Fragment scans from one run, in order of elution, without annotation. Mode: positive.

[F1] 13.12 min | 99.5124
88.0030/0.812  92.9452/0.167  97.0091/1.000  98.0041/0.312

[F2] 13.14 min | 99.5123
78.9980/0.149  88.0084/0.149  97.0106/1.000  97.1235/0.149  98.0059/0.154

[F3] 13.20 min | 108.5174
74.9345/0.192  87.0082/1.000  98.0031/0.589

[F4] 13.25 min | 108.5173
74.9384/0.204  79.9371/0.194  88.0035/0.491  89.0025/0.370  96.0092/0.565
97.0092/0.574  97.9548/0.389  98.0138/1.000  106.0137/0.222

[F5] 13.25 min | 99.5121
88.0049/0.336  88.9977/0.097  92.9474/0.040  97.0084/1.000  98.0058/0.117

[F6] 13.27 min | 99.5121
88.0029/0.417  89.0038/0.049  95.9434/0.049  97.0096/1.000  97.0602/0.045
98.0065/0.198

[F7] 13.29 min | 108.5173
87.0059/0.175  88.0075/0.314  96.0114/0.190  97.0063/0.197  98.0124/1.000
98.9477/0.139  100.0174/0.204  106.0160/0.241

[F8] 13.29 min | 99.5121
78.9991/0.093  88.0055/0.342  88.9996/0.093  92.9474/0.104  97.0095/1.000
98.0053/0.096

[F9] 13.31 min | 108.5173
85.0052/0.139  87.0054/0.139  97.0098/0.252  98.0137/1.000  106.0146/0.099
107.0122/0.149

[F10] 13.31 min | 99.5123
79.0001/0.219  88.0008/0.394  88.0234/0.089  88.0924/0.044  89.0015/0.089
92.9428/0.056  95.0106/0.083  95.9414/0.065  96.0009/0.104  97.0087/1.000
97.9866/0.086  98.0034/0.204

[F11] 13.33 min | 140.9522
93.9551/0.047  102.9507/0.057  113.9640/0.063  114.9707/0.063  116.9716/0.135
117.9582/0.057  118.9587/0.135  125.0179/0.072  125.9752/0.069  126.9694/0.406
128.0232/0.179  128.9643/0.088  131.9740/0.060  132.9578/0.079  133.9414/0.063
133.9659/0.035  140.9521/1.000

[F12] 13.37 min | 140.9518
97.9691/0.288  112.9690/0.060  113.9655/0.215  115.0194/0.056  115.9781/0.215
116.9730/0.162  117.9593/0.129  117.9894/0.070  118.9639/0.159  119.0199/0.113
126.9699/0.073  127.0332/0.093  131.9723/0.159  135.9529/0.079  135.9987/0.070
136.9551/0.103  140.9511/1.000

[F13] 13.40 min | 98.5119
77.9992/0.103  79.0198/0.116  81.9981/0.103  86.0070/0.096  87.0041/0.863
88.0267/0.151  89.0095/0.123  90.9471/0.082  95.0112/0.130  96.0091/1.000
97.0100/0.609

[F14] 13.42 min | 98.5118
77.9968/0.177  87.0028/1.000  88.0067/0.082  90.9456/0.087  95.0098/0.053
96.0096/0.958

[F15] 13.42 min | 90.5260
78.0010/0.112  79.0166/0.055  86.0182/0.090  87.0037/1.000  88.0021/0.242
88.0212/0.683  89.0022/0.050

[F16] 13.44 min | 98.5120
77.9986/0.158  87.0047/1.000  88.0027/0.049  88.0234/0.061  88.9961/0.059
90.9498/0.070  95.0108/0.087  96.0096/0.988  97.0102/0.101

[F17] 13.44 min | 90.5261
79.0195/0.102  87.0040/1.000  88.0047/0.064  88.0246/0.265

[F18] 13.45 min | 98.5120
77.9985/0.089  86.0085/0.052  87.0036/1.000  88.0081/0.069  88.0217/0.062
90.9415/0.091  95.0091/0.052  96.0088/0.752

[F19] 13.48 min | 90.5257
87.0042/1.000  88.0053/0.058  88.0234/0.163

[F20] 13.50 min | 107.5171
84.0144/0.224  86.0065/0.626  87.0035/0.701  87.0994/0.156  88.0025/0.136
90.0249/0.190  93.0186/1.000  96.0105/0.197  97.0082/0.428  104.0191/0.163
104.0368/0.075

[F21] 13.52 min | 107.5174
86.0060/0.781  87.0054/0.222  93.0205/1.000  95.0103/0.871  95.0308/0.075
96.0017/0.090  98.0155/0.140  105.0288/0.093

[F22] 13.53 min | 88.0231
77.9978/0.491  85.9945/0.390  86.0085/1.000

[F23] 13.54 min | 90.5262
77.9990/0.085  79.0184/0.106  87.0035/1.000  88.0048/0.125  88.0218/0.128

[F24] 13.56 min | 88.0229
77.9994/0.158  82.9933/0.311  86.0064/1.000

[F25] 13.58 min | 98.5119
77.9983/0.042  87.0042/1.000  90.9493/0.044  95.0111/0.087  96.0099/0.884
97.0074/0.051

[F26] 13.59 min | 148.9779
84.9598/0.356  97.0286/0.452  105.0347/0.397  113.9854/0.329  120.9704/0.507
122.9786/0.343  126.0446/0.438  126.9687/1.000  128.0195/0.452  131.0861/0.767
131.9292/0.315  132.1020/0.562  135.1061/0.329  138.9531/0.329  140.9507/0.712
141.9482/0.356  144.9860/0.945  148.9752/0.575

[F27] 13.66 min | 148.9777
88.9091/0.421  99.0017/0.276  105.0337/0.290  108.0503/0.421  112.9939/0.421
113.9638/0.237  122.9701/0.421  126.9711/0.631  128.9516/0.579  129.9734/0.395
131.9345/0.276  132.0021/0.303  132.1023/0.658  138.9265/0.290  140.9477/0.237
142.9616/0.553  144.9772/0.540  148.9747/1.000

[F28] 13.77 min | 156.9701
88.9673/0.123  90.9454/0.201  104.0073/0.127  106.9915/0.245  112.0275/0.142
114.9718/0.814  115.9602/0.333  124.9690/0.167  125.0073/0.191  128.9512/0.431
131.9413/0.127  133.0246/0.157  133.9662/0.162  135.9475/0.201  141.9740/0.191
146.9610/0.500  151.9818/0.172  153.9562/1.000

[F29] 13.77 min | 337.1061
158.9994/0.134  177.0172/0.155  177.8600/0.129  218.9242/0.159  221.9678/0.129
240.9703/0.134  242.9501/0.151  245.8831/0.142  255.9158/0.147  255.9592/0.125
276.9738/0.138  280.9036/0.185  283.8813/0.181  295.0108/0.172  306.9792/0.134
310.9234/0.164  314.8719/0.142  337.1028/1.000

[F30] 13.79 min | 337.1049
155.0365/0.104  167.0205/0.112  198.9502/0.100  200.9376/0.096  206.8924/0.096
219.8756/0.183  234.9876/0.096  244.9305/0.096  256.8791/0.163  274.2226/0.143
279.1266/0.120  286.8751/0.116  294.8773/0.127  295.2444/0.175  295.8932/0.124
298.9445/0.112  312.9611/0.112  337.1031/1.000

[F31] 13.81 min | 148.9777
86.0164/0.312  88.0127/0.425  102.0561/0.325  110.9152/0.262  119.0009/0.300
120.9608/0.238  122.9691/0.387  125.9227/0.538  126.9695/0.525  127.0488/0.400
130.0871/0.475  132.1052/0.275  132.9322/0.300  137.1305/0.363  138.0269/0.350
140.9481/0.275  144.9673/0.300  148.9751/1.000

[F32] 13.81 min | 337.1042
136.9844/0.131  148.9970/0.141  149.9435/0.166  157.9650/0.141  177.0070/0.136
208.9121/0.176  214.9339/0.121  233.8505/0.121  243.8527/0.141  267.9390/0.136
270.9451/0.146  294.7823/0.171  294.9242/0.126  311.8883/0.121  311.9276/0.146
315.2839/0.131  320.2930/0.126  337.1038/1.000

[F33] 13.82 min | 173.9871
90.9027/0.125  112.9765/0.104  118.9978/0.094  131.9343/0.290  131.9705/0.182
132.9754/0.128  133.9278/0.131  133.9615/0.098  148.9751/0.189  149.9404/0.370
150.0137/1.000  151.9383/0.232  152.0439/0.098  152.9492/0.094  159.9703/0.094
160.9899/0.101  164.9849/0.125  167.9522/0.151

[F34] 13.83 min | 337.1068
131.9998/0.066  151.0063/0.075  164.9850/0.072  168.9616/0.069  207.0110/0.090
212.9013/0.099  224.9270/0.113  245.2200/0.084  250.9715/0.090  256.8923/0.084
263.0221/0.081  287.9041/0.137  296.0966/0.081  297.8707/0.069  303.9481/0.093
306.9388/0.084  319.9343/0.093  337.1043/1.000

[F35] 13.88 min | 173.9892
87.0441/0.167  102.9690/0.142  128.9194/0.118  130.9653/0.152  131.9289/0.225
131.9669/0.147  132.0036/0.593  133.9282/0.476  149.9408/0.520  150.0150/1.000
151.9420/0.186  151.9860/0.118  152.9399/0.172  156.9670/0.123  157.0101/0.211
159.9712/0.147  167.9480/0.181  169.9531/0.216

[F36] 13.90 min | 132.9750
78.9972/0.145  80.9922/0.112  86.0785/0.117  86.0951/0.346  90.9037/0.173
90.9472/0.358  104.9076/0.128  107.0034/0.207  112.0304/0.575  113.9636/1.000
122.0195/0.402

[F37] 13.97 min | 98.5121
77.9960/0.083  85.9981/0.052  87.0048/0.960  90.9457/0.076  95.0122/0.140
96.0093/1.000  97.0102/0.049

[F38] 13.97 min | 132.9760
84.0188/0.233  86.0949/0.144  90.9489/0.178  98.0069/0.219  102.0262/0.281
112.0301/0.438  113.9631/1.000  115.9631/0.178  122.0175/0.137  123.0174/0.212
127.0296/0.240

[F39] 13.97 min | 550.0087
133.9695/0.320  218.8824/0.127  275.9106/0.152  285.8703/0.135  290.8114/0.135
421.3834/0.148  454.9489/0.152  478.4927/0.127  495.9387/0.148  507.2692/0.127
511.2632/0.131  512.8025/0.221  526.0109/0.205  526.5045/0.143  526.9954/1.000
527.4947/0.348  536.0039/0.131  539.0081/0.148

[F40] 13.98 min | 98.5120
87.0040/1.000  88.0019/0.062  88.0247/0.115  90.0079/0.090  96.0092/0.746
97.0072/0.041

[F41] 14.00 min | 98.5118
77.9989/0.101  86.0059/0.098  87.0038/1.000  90.9470/0.093  95.0110/0.083
96.0094/0.778  97.0112/0.044

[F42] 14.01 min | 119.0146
74.9434/0.583  105.0214/0.778  107.0166/1.000  113.9616/0.667

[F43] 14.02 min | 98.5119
77.9985/0.049  79.9947/0.067  86.0057/0.055  86.9884/0.148  87.0039/0.850
95.9831/0.065  96.0097/1.000

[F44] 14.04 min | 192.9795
123.9884/0.121  133.9700/0.114  136.9296/0.080  146.9802/0.093  147.0310/0.152
148.9885/0.443  149.9943/0.083  152.9725/0.104  154.9496/0.080  155.9761/0.111
157.9921/0.083  164.9897/0.253  168.9417/0.083  170.9690/0.318  171.0098/0.093
178.9630/0.228  179.1500/0.114  192.9795/1.000

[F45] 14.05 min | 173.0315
110.9791/0.106  111.9861/0.110  113.8664/0.133  113.9633/0.099  125.0586/0.102
130.9697/0.231  131.9301/0.186  132.0035/0.178  144.9650/0.091  146.9703/0.099
148.9767/0.170  149.9408/0.091  149.9928/0.102  150.0144/1.000  152.8818/0.121
153.9597/0.133  154.9717/0.133  167.9495/0.106

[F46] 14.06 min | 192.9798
116.9605/0.268  123.9596/0.144  132.9815/0.161  133.9706/0.214  135.0460/0.181
146.9719/0.206  147.0305/0.132  148.9867/0.412  149.0144/0.140  150.9375/0.198
151.9785/0.128  164.9856/0.510  170.9673/0.198  174.9370/0.152  174.9811/0.128
185.8653/0.165  187.9997/0.161  192.9794/1.000

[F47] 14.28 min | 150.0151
89.0601/0.164  105.0266/0.109  113.9400/0.173  122.0188/0.173  128.0180/0.164
131.9654/0.136  132.0038/0.200  132.1055/0.200  133.0105/0.318  141.9537/0.182
146.0397/0.291  150.0155/1.000

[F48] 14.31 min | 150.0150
89.0582/0.300  104.0083/0.200  127.0389/0.290  131.9399/0.240  132.0031/0.170
132.1028/0.250  140.9531/0.170  150.0144/1.000

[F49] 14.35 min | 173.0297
92.9492/0.123  100.9945/0.103  107.9501/0.138  126.9742/0.148  130.0601/0.123
130.9677/0.143  131.9280/0.128  132.0072/0.133  140.0354/0.079  146.0325/0.123
146.0808/0.069  148.9767/0.236  149.9444/0.094  150.0159/1.000  150.9345/0.143
162.0023/0.079  168.0256/0.158  168.9904/0.143

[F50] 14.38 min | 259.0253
85.0675/0.049  149.0148/0.061  166.9796/0.090  167.0205/0.055  184.9866/0.198
186.9851/0.080  202.9995/0.243  217.1195/0.055  218.0708/0.054  219.0257/0.078
219.1003/0.071  222.0301/0.052  223.0500/1.000  233.0199/0.073  243.0684/0.051
257.2560/0.086  257.2728/0.104  259.0277/0.320

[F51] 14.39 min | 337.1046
106.0353/0.045  136.0497/0.051  152.0980/0.058  155.0546/0.125  162.9392/0.040
184.9476/0.051  188.9560/0.060  204.9149/0.054  229.9647/0.065  242.0704/0.031
244.9326/0.027  248.8497/0.040  253.8882/0.078  257.1630/0.033  263.0044/0.071
319.2840/0.071  335.2145/0.056  337.1085/1.000

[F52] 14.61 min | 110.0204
84.9608/0.083  87.0028/1.000  89.0029/0.117  93.0182/0.125  96.0081/0.117
106.0249/0.106  110.0204/0.109

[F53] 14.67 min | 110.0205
86.0049/0.133  87.0046/1.000  96.0094/0.464  98.0065/0.133  99.0129/0.542
105.0172/0.227

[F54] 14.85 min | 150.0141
122.0131/0.112  131.0851/0.241  132.0045/0.535  132.9664/0.233  132.9984/0.216
133.1113/0.267  146.0257/0.172  146.9916/0.241  150.0152/1.000

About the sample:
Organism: Mus musculus
Acquired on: Bruker impact HD (Q-TOF)
Preparation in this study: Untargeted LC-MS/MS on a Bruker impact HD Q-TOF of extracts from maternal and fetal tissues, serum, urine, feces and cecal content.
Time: embryonic day 17.5
Material: fetal liver
Study: Maternal and fetal metabolites during MIA (mouse) Streptomycin/control E17.5
MassIVE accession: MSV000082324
